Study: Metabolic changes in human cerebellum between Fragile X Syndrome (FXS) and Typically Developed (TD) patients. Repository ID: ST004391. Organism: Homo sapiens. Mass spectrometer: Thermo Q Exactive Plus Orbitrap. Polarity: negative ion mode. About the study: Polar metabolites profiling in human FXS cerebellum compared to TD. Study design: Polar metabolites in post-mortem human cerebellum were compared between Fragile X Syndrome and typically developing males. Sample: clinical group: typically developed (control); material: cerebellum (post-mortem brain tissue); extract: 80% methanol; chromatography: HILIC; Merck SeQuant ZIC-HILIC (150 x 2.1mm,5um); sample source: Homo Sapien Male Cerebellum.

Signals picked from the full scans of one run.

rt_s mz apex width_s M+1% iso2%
833 116.931 2.8e4 17 - -
833 144.066 2.1e4 6 - -
834 150.066 7.4e4 10 - -
834 97.028 4.4e4 12 - -
834 74.992 3.8e4 152 - -
835 92.928 1.7e5 54 - -
835 172.894 2.4e4 10 - -
835 114.055 2.3e4 12 - -
837 137.023 2.6e4 7 - -
837 118.008 2.5e4 15 - -
838 214.073 4.3e4 10 - -
838 200.093 2.8e4 6 - -
840 174.915 2.5e4 29 - -
841 94.992 1.7e5 25 - -
841 91.029 1.1e5 12 - -
841 110.024 4.2e4 126 - -
841 246.100 2.5e4 4 - -
841 164.082 2.4e4 6 - -
841 174.078 2.3e4 16 - -
841 120.019 2.3e4 6 - -
841 154.061 2.2e4 6 - -
843 134.912 3.7e4 285 - -
843 116.932 3.0e4 12 - -
844 183.102 2.4e4 23 - -
846 94.925 3.4e4 157 - -
846 178.933 3.3e4 58 - -
846 115.050 2.7e4 91 - -
846 172.970 2.0e4 9 - -
847 125.035 8.8e4 23 - -
847 138.066 4.9e4 31 - -
849 120.056 1.9e5 16 - -
849 159.067 1.9e5 7 - -
849 171.067 1.9e5 15 - -
849 175.062 1.8e5 9 - -
849 92.024 1.8e5 25 - -
849 121.051 1.7e5 7 - -
849 150.066 1.7e5 6 - -
849 189.078 1.5e5 6 - -
849 118.040 1.5e5 9 - -
849 130.040 1.4e5 28 - -
